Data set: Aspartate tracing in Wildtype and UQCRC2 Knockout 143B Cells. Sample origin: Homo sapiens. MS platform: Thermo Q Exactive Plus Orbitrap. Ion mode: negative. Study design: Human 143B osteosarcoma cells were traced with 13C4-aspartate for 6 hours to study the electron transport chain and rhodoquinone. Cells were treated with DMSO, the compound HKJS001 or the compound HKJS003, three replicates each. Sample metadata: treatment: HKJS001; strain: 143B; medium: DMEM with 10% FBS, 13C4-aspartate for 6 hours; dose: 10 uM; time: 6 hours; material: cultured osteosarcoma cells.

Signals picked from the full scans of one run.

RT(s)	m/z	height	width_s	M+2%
948	243.099	2.5e4	6	-
950	115.039	2.3e5	60	-
950	152.982	2.9e4	7	-
950	195.138	2.4e4	17	-
950	141.018	2.3e4	7	-
951	157.115	7.5e4	15	-
951	145.061	6.2e4	7	-
951	137.890	5.8e4	6	-
951	133.013	3.8e4	15	-
951	115.002	3.1e4	20	-
951	164.107	2.8e4	6	-
951	311.222	2.7e4	4	-
951	99.080	2.6e4	42	-
951	299.259	2.5e4	6	-
951	285.207	2.5e4	4	-
951	109.028	2.4e4	22	-
952	157.129	6.8e4	19	-
952	151.075	3.7e4	108	-
952	105.054	3.6e4	17	-
952	91.930	3.0e4	9	-
954	139.006	2.3e4	9	-
954	156.894	2.3e4	6	-
957	131.035	1.6e5	7	-
957	133.051	1.1e5	7	-
957	146.035	6.4e4	7	-
957	164.045	5.7e4	6	-
957	166.061	4.9e4	7	-
957	93.008	4.8e4	7	-
957	154.061	2.5e4	9	-
957	179.055	2.5e4	19	-
957	140.034	2.5e4	9	-
957	92.020	2.4e4	10	-
958	98.023	2.3e5	36	-
958	134.035	1.9e5	7	-
958	121.051	1.7e5	7	-
958	130.040	1.3e5	7	-
958	157.051	1.3e5	7	-
958	150.066	1.3e5	6	-
958	147.066	1.1e5	7	-
958	175.061	1.0e5	7	-
958	108.019	9.0e4	6	-
958	162.066	8.9e4	7	-
958	160.050	8.8e4	6	-
958	107.024	8.7e4	7	-
958	187.061	8.6e4	7	-
958	125.034	8.5e4	6	-
958	189.077	8.2e4	19	-
958	124.050	8.0e4	7	-
958	119.024	7.5e4	7	-
958	186.077	7.2e4	10	-
958	149.046	7.0e4	6	-
958	110.035	6.9e4	6	-
958	202.072	6.6e4	7	-
958	81.044	6.4e4	12	-
958	133.039	6.3e4	4	-
958	198.077	6.3e4	7	-
958	173.046	6.0e4	6	-
958	146.071	5.7e4	7	-
958	172.062	5.6e4	6	-
958	144.055	5.6e4	10	-
958	152.045	4.8e4	10	-
958	135.055	4.6e4	6	-
958	116.024	4.2e4	10	-
958	216.088	4.2e4	6	-
958	228.088	4.0e4	5	-
958	190.072	3.2e4	6	-
958	139.050	3.2e4	15	-
958	127.050	2.6e4	7	-
958	230.104	2.4e4	6	-
958	165.055	2.3e4	6	-
960	116.923	5.1e4	23	-
960	144.073	2.7e4	26	-
960	156.102	2.7e4	13	-
960	194.896	2.3e4	10	-
961	129.037	3.2e4	7	-
961	133.086	3.0e4	15	-
961	187.106	2.7e4	7	-
961	116.938	2.6e4	9	-
961	105.934	2.5e4	7	-
961	178.086	2.4e4	6	-
961	134.981	2.3e4	7	-
963	157.128	6.1e4	25	-
963	195.138	2.6e4	7	-
964	139.039	2.3e4	13	-
964	156.138	2.3e4	15	-
966	157.116	6.4e4	16	-
966	143.034	3.5e4	17	-
966	153.054	3.1e4	52	-
966	156.920	2.3e4	6	-
966	130.058	2.3e4	19	-
967	154.094	2.4e4	10	-
969	118.925	2.0e5	184	-
969	131.035	1.5e5	4	-
969	133.039	5.7e4	12	-
969	137.890	2.7e4	15	-
969	142.094	2.4e4	7	-
969	186.084	2.3e4	7	-
970	120.044	2.8e4	22	-
970	105.934	2.6e4	17	-
970	199.850	2.3e4	6	-
971	215.128	3.2e4	32	-
971	139.111	2.3e4	12	-
973	157.116	6.4e4	19	-
973	201.149	2.3e4	9	-
974	177.077	3.9e4	10	-
974	214.188	2.4e4	9	-
976	90.922	3.2e4	29	-
977	153.054	2.8e4	12	-
977	99.080	2.5e4	6	-
977	97.064	2.3e4	12	-
979	131.035	1.0e5	9	-
979	123.019	3.3e4	12	-
980	145.051	1.6e5	6	-
980	173.046	4.8e4	7	-
980	176.894	3.2e4	57	-
980	183.066	2.6e4	19	-
980	194.914	2.5e4	7	-
980	123.901	2.4e4	6	-
980	140.034	2.4e4	9	-
985	159.893	2.6e4	7	-
985	214.898	2.5e4	6	-
986	137.023	3.0e4	6	-
